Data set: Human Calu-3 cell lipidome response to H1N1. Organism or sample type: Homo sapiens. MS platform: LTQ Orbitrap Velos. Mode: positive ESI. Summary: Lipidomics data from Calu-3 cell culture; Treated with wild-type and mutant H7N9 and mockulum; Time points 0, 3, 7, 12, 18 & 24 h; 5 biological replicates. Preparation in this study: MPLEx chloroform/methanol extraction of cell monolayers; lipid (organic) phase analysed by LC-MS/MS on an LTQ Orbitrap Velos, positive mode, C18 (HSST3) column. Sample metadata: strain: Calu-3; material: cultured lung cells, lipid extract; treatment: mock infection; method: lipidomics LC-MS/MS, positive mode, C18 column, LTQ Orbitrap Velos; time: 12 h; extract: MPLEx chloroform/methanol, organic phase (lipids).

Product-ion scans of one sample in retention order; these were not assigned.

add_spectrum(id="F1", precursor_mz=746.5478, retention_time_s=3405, mz=[184.071, 185.074, 605.532], rel_int=[100, 14, 16])

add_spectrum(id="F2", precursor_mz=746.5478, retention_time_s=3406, mz=[184.029, 185.003, 603.589, 604.659, 605.628], rel_int=[19, 4, 8, 14, 100])

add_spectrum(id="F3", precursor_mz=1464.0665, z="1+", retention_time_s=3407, mz=[577.655, 578.585, 579.619, 603.594, 604.489, 605.643, 718.606, 719.657, 720.652, 732.633, 744.635, 745.604, 746.661, 760.634, 902.788, 915.668, 944.804, 1405.343], rel_int=[48, 70, 39, 81, 94, 70, 39, 68, 37, 58, 65, 100, 73, 8, 4, 11, 6, 6])

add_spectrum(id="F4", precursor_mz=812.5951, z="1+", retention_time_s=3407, mz=[184.016, 185.078, 186.053, 207.886, 311.296, 605.687, 627.573, 632.757, 714.761, 725.597, 752.557, 753.663], rel_int=[100, 20, 9, 17, 4, 13, 10, 5, 8, 7, 6, 13])

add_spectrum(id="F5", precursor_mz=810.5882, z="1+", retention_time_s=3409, mz=[183.974, 630.765, 648.650, 750.669, 751.514], rel_int=[100, 19, 4, 5, 48])

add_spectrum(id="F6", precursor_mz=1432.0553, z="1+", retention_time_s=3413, mz=[323.730, 545.519, 603.640, 688.963, 718.611, 845.832, 952.084, 1010.148, 1016.800, 1253.210, 1283.861, 1365.674, 1413.084], rel_int=[4, 7, 14, 16, 15, 12, 5, 6, 4, 5, 20, 100, 7])

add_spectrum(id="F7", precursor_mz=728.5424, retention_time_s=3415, mz=[95.084, 146.979, 184.070, 266.278, 337.268, 338.273, 339.273, 363.284, 364.287, 365.290, 366.261, 523.501, 587.534, 669.473, 728.547], rel_int=[4, 5, 17, 4, 10, 15, 5, 49, 100, 67, 8, 8, 7, 28, 14])

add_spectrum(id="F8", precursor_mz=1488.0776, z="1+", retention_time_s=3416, mz=[144.048, 147.089, 181.955, 184.071, 213.252, 249.850, 265.249, 272.137, 290.764, 473.018, 489.174, 603.525, 661.047, 745.987, 780.941, 905.824, 983.716, 990.234, 1162.981, 1184.042, 1263.934, 1268.999, 1297.667], rel_int=[4, 5, 5, 46, 4, 4, 9, 5, 5, 7, 5, 100, 5, 5, 6, 5, 6, 6, 5, 6, 6, 10, 14])

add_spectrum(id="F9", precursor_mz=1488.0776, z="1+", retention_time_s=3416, mz=[406.270, 603.632, 693.839, 716.524, 718.681, 719.641, 730.725, 732.822, 744.144, 744.818, 756.889, 758.754, 768.449, 770.811, 952.777], rel_int=[5, 100, 5, 4, 27, 8, 4, 12, 32, 99, 4, 9, 4, 33, 8])

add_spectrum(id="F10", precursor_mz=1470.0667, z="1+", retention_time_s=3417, mz=[364.274, 486.418, 525.569, 603.665, 604.718, 629.726, 707.617, 708.864, 710.571, 721.862, 725.564, 726.623, 732.645, 734.698, 735.554, 736.830, 744.566, 747.959, 749.636, 760.680, 761.695, 778.220, 918.602, 919.664, 1294.391], rel_int=[34, 6, 15, 100, 13, 6, 19, 26, 13, 13, 17, 65, 8, 48, 9, 22, 60, 23, 13, 9, 31, 11, 11, 18, 5])

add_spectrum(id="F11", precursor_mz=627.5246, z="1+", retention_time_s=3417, mz=[91.053, 93.069, 95.084, 97.064, 97.100, 105.068, 107.084, 109.100, 111.115, 117.068, 119.084, 121.099, 123.079, 123.115, 129.068, 131.084, 133.099, 135.115, 137.131, 143.084, 145.099, 147.115, 157.099, 161.130, 171.114, 175.146, 203.176, 341.300], rel_int=[86, 46, 100, 12, 26, 63, 26, 51, 12, 25, 73, 24, 7, 24, 12, 27, 50, 11, 9, 11, 14, 19, 15, 11, 10, 8, 24, 62])

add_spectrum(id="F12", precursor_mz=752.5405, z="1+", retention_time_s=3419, mz=[91.053, 93.069, 95.084, 105.068, 107.084, 109.100, 117.068, 119.084, 120.087, 121.099, 131.084, 133.099, 159.114, 184.071, 266.281, 267.284, 359.253, 360.256, 361.259, 363.284, 364.255, 365.260, 366.263, 387.284, 388.287, 389.290, 392.287, 393.291], rel_int=[16, 21, 22, 18, 16, 12, 13, 22, 10, 13, 14, 17, 9, 14, 14, 15, 17, 24, 13, 40, 15, 20, 10, 44, 100, 65, 11, 12])

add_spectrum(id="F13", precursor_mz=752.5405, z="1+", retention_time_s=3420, mz=[185.078, 295.700, 364.354, 449.356, 468.434, 581.444, 610.703, 611.691, 626.741, 627.702, 692.512, 694.764, 733.707], rel_int=[29, 31, 100, 58, 79, 33, 66, 40, 70, 77, 94, 58, 28])

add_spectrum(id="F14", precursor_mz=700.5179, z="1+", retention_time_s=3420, mz=[95.084, 109.100, 121.100, 123.115, 129.053, 133.099, 245.223, 263.233, 266.280, 311.254, 337.269, 364.256], rel_int=[10, 7, 5, 5, 7, 4, 7, 4, 13, 10, 100, 20])

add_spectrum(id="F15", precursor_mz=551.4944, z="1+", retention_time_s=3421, mz=[95.084, 97.100, 109.100, 111.115, 123.115, 125.130, 137.131, 151.145, 165.161, 221.223, 239.233, 551.495], rel_int=[100, 26, 67, 9, 33, 4, 13, 6, 4, 5, 23, 58])

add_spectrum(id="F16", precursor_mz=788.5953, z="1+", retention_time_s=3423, mz=[184.030, 185.026, 186.134], rel_int=[100, 32, 12])

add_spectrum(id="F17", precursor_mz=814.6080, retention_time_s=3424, mz=[184.006, 184.997, 186.078, 755.632], rel_int=[100, 36, 9, 10])

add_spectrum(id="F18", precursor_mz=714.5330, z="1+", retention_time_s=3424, mz=[95.084, 97.100, 109.100, 121.100, 135.115, 292.296, 311.254, 325.269, 337.269, 339.284, 376.256, 378.271, 390.272], rel_int=[7, 4, 5, 6, 6, 7, 5, 100, 29, 46, 6, 5, 15])

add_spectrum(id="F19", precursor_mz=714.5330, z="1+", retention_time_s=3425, mz=[221.848, 293.126, 330.874, 337.240, 378.205, 390.301, 561.664, 686.599, 701.225, 708.302], rel_int=[28, 55, 29, 73, 61, 16, 38, 54, 100, 32])

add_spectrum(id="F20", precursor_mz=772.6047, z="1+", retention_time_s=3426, mz=[184.040, 185.045, 186.024, 629.697, 630.770, 631.611, 729.556], rel_int=[100, 22, 8, 6, 5, 18, 22])

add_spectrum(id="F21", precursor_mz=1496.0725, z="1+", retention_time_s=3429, mz=[707.783, 709.665, 720.680, 732.687, 733.725, 734.703, 735.618, 736.708, 748.897, 749.715, 750.631, 760.671, 761.631, 762.632, 763.722, 768.667, 774.805, 776.575, 787.752, 788.777, 820.046, 846.885, 917.782, 943.742, 944.839, 946.726, 1435.543, 1436.262], rel_int=[12, 6, 7, 16, 22, 100, 74, 13, 4, 11, 6, 65, 67, 29, 19, 6, 4, 8, 5, 7, 4, 4, 11, 9, 12, 5, 5, 18])

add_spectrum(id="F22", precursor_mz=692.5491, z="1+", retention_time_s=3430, mz=[184.130, 373.294, 383.298, 406.406, 441.280, 617.709, 676.396], rel_int=[33, 100, 14, 23, 21, 23, 21])

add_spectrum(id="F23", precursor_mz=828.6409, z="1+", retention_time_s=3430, mz=[184.053, 266.082, 363.450, 462.400, 484.290, 487.434, 488.323, 489.266, 490.422, 504.514, 508.373, 546.543, 629.739, 643.659, 645.565, 687.843, 734.353, 741.629, 756.744, 769.631, 770.535, 772.491, 782.673, 785.596, 792.500, 810.682, 811.664, 817.629], rel_int=[83, 9, 7, 6, 6, 7, 10, 6, 6, 9, 5, 9, 13, 62, 7, 7, 7, 13, 15, 100, 35, 24, 6, 10, 11, 6, 21, 8])

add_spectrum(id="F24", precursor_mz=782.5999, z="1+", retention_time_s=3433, mz=[184.190, 397.218, 449.444, 599.532, 602.653, 723.763, 727.124], rel_int=[23, 4, 9, 35, 13, 100, 4])

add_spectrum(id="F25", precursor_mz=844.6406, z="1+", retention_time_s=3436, mz=[184.052, 464.462, 504.446, 578.495, 659.766, 661.684, 677.739, 703.725, 724.453, 757.556, 784.569, 785.565, 786.612, 788.558], rel_int=[29, 17, 9, 8, 18, 11, 17, 48, 10, 8, 24, 100, 17, 7])

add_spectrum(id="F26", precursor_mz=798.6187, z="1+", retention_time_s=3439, mz=[184.038, 185.079, 186.057, 591.735, 657.625, 739.585, 755.571], rel_int=[100, 24, 15, 6, 6, 33, 26])

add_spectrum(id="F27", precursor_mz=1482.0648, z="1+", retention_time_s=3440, mz=[112.872, 184.070, 185.075, 208.191, 352.393, 644.997, 663.411, 993.573, 1194.605, 1247.323, 1298.157, 1299.051], rel_int=[5, 100, 11, 5, 4, 4, 5, 4, 5, 4, 13, 6])

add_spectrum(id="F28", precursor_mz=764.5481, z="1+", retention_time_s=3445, mz=[91.053, 93.069, 95.084, 105.069, 107.084, 119.084, 121.100, 131.084, 133.099, 184.071, 185.074, 186.075, 280.296, 306.311, 361.268, 378.271, 387.284, 404.286], rel_int=[6, 6, 7, 5, 5, 6, 4, 4, 5, 100, 19, 19, 7, 5, 15, 11, 48, 8])

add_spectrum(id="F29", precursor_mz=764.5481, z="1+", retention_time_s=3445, mz=[184.145, 280.321, 361.383, 378.301, 387.223, 390.233, 404.336, 500.445, 666.570, 667.749, 705.568, 746.581], rel_int=[20, 5, 7, 100, 35, 9, 68, 5, 10, 4, 19, 28])

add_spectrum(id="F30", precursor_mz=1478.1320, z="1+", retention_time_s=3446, mz=[692.657, 718.588, 719.623, 732.668, 733.591, 734.612, 744.604, 745.668, 758.568, 759.685, 760.616, 774.651, 786.647, 901.667, 943.577, 1419.242], rel_int=[6, 98, 11, 20, 9, 4, 9, 8, 19, 23, 100, 16, 4, 6, 10, 6])

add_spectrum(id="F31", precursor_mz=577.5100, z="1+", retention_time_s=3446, mz=[93.069, 95.084, 97.100, 99.079, 107.084, 109.100, 111.079, 111.115, 121.100, 123.115, 135.115, 137.131, 149.130, 151.146, 247.239, 265.249, 577.509], rel_int=[17, 100, 37, 4, 15, 63, 4, 14, 38, 22, 28, 8, 12, 4, 4, 6, 7])

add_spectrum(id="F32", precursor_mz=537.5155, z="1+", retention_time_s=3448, mz=[95.084, 97.100, 109.100, 123.115, 149.043, 239.233, 281.047, 281.291, 282.047, 282.275, 297.273, 299.057, 299.301, 300.058, 416.032, 537.517], rel_int=[7, 5, 7, 4, 12, 8, 9, 28, 11, 100, 5, 11, 46, 13, 8, 19])

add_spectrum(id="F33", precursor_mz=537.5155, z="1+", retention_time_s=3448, mz=[125.027, 141.142, 155.190, 169.184, 193.167, 221.166, 225.184, 239.271, 281.277, 385.428, 431.789, 481.253, 482.186], rel_int=[8, 30, 16, 20, 8, 17, 40, 16, 100, 11, 6, 14, 7])

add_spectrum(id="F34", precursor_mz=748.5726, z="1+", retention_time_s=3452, mz=[183.996, 185.049, 186.030, 625.502, 705.548], rel_int=[100, 29, 5, 14, 11])

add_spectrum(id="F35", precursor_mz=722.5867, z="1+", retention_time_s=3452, mz=[184.071, 185.074, 186.075], rel_int=[100, 25, 11])

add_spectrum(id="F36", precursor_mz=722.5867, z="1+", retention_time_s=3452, mz=[184.027, 185.124, 186.048, 482.399, 576.859, 598.718, 599.732, 625.831], rel_int=[100, 14, 6, 8, 12, 7, 13, 5])

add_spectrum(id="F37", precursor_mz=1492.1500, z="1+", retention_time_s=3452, mz=[718.657, 719.644, 720.651, 721.646, 732.621, 744.650, 745.689, 746.673, 747.648, 748.657, 758.742, 759.663, 760.643, 761.682, 770.661, 771.637, 772.627, 773.691, 774.679, 786.657, 788.650, 901.723, 928.878, 957.605, 1432.111, 1433.205], rel_int=[93, 5, 22, 21, 20, 33, 53, 51, 33, 18, 6, 11, 14, 7, 19, 27, 14, 6, 100, 4, 17, 6, 6, 12, 6, 12])

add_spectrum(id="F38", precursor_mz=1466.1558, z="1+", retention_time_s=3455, mz=[718.652, 719.815, 720.656, 721.639, 722.646, 734.656, 735.661, 744.645, 745.629, 746.628, 747.615, 758.633, 759.618, 760.617, 904.678, 927.666, 928.691, 929.766, 1406.178, 1407.225], rel_int=[6, 12, 95, 100, 27, 12, 13, 54, 69, 38, 7, 9, 15, 7, 6, 6, 11, 5, 5, 6])

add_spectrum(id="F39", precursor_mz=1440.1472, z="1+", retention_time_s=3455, mz=[718.672, 719.673, 720.650, 721.651, 722.665, 732.672, 733.689, 734.684, 735.746, 902.741, 903.705, 1380.289], rel_int=[29, 32, 100, 49, 8, 6, 6, 15, 6, 6, 7, 4])

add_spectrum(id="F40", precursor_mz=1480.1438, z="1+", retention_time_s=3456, mz=[718.594, 719.629, 720.636, 721.644, 732.597, 733.783, 734.703, 735.753, 744.662, 745.626, 746.721, 758.763, 759.679, 760.624, 761.598, 762.551, 772.598, 774.660, 775.689, 903.795, 942.761, 943.720, 944.666, 1420.237, 1421.135], rel_int=[49, 45, 97, 31, 14, 11, 19, 16, 10, 14, 7, 20, 51, 100, 49, 11, 5, 21, 9, 7, 5, 11, 6, 15, 5])

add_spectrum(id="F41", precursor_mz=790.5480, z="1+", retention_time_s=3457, mz=[164.006, 184.070, 185.074, 186.075, 605.539, 649.506], rel_int=[5, 100, 18, 19, 5, 12])

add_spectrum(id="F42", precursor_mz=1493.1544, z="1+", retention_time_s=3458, mz=[718.647, 719.695, 720.673, 721.698, 722.743, 732.788, 734.673, 744.690, 745.680, 746.688, 747.691, 748.656, 749.650, 760.689, 761.834, 762.766, 771.704, 772.711, 773.837, 774.673, 775.672, 776.657, 788.767, 957.720, 1435.232], rel_int=[19, 24, 100, 8, 6, 5, 12, 8, 13, 26, 32, 19, 12, 7, 6, 4, 5, 7, 5, 90, 31, 5, 20, 13, 5])

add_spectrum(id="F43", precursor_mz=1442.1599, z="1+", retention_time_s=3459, mz=[720.571, 721.677, 722.650, 734.642, 735.637, 736.787, 903.765, 904.808, 905.722], rel_int=[66, 100, 29, 6, 16, 10, 8, 6, 5])

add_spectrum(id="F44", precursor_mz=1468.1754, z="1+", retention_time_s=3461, mz=[720.678, 721.644, 722.610, 723.696, 724.632, 734.726, 735.732, 736.686, 744.644, 745.766, 746.662, 747.645, 748.664, 760.848, 761.746, 762.640, 904.826, 905.761, 929.812, 930.746, 1408.228, 1409.231], rel_int=[62, 100, 57, 23, 5, 16, 15, 9, 6, 10, 73, 97, 38, 10, 16, 7, 6, 7, 8, 12, 4, 14])

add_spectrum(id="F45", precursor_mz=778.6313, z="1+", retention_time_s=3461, mz=[124.997, 146.979, 184.070, 185.074, 186.074, 187.079, 698.864], rel_int=[5, 4, 100, 29, 36, 6, 4])

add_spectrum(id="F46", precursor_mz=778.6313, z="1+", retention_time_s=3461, mz=[183.998, 185.104, 186.061, 187.019, 269.319, 283.234, 388.410, 390.201, 390.835, 392.106, 394.689, 462.445, 465.454, 490.271, 498.189, 504.263, 546.265, 562.778, 578.709, 637.605, 646.607, 650.537, 654.972, 667.249, 680.665, 718.598, 719.562, 765.590], rel_int=[38, 13, 23, 12, 24, 7, 7, 79, 12, 21, 12, 19, 9, 34, 7, 28, 7, 17, 7, 21, 25, 16, 11, 13, 22, 10, 100, 6])

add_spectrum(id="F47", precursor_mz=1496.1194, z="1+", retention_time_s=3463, mz=[720.709, 721.652, 722.666, 723.648, 734.584, 735.849, 736.697, 746.750, 748.776, 749.654, 750.982, 763.905, 765.385, 774.681, 775.635, 776.644, 777.650, 790.718, 791.660, 959.755, 960.865, 1124.743, 1125.545, 1126.317, 1137.295, 1138.291, 1139.030, 1438.386], rel_int=[55, 71, 93, 33, 10, 9, 11, 8, 13, 13, 9, 8, 12, 16, 61, 58, 34, 17, 8, 9, 9, 70, 63, 16, 100, 60, 16, 13])

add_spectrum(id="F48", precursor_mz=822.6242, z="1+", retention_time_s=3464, mz=[184.040, 185.119, 537.849, 639.724, 763.595], rel_int=[100, 7, 5, 14, 81])

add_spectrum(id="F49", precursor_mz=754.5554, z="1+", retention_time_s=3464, mz=[91.053, 93.069, 95.084, 105.068, 107.084, 109.100, 119.084, 121.099, 133.099, 135.115, 146.980, 164.006, 184.070, 266.280, 267.284, 268.287, 364.256, 365.260, 366.262, 389.299, 390.303, 391.306, 591.523], rel_int=[5, 9, 12, 4, 7, 7, 7, 10, 5, 5, 5, 4, 8, 11, 14, 4, 15, 17, 8, 55, 100, 65, 5])

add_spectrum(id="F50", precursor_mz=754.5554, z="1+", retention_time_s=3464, mz=[364.292, 365.239, 384.326, 390.463, 391.319, 393.475, 464.462, 488.465, 513.263, 599.394, 612.885, 656.568, 668.657, 694.571, 695.497, 724.260, 735.639, 736.526], rel_int=[100, 70, 8, 37, 22, 6, 10, 14, 7, 11, 6, 10, 4, 10, 27, 47, 74, 15])

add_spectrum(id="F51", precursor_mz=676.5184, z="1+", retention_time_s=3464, mz=[95.084, 109.100, 257.244, 266.280, 285.239, 313.269, 364.256], rel_int=[9, 6, 10, 17, 5, 100, 13])
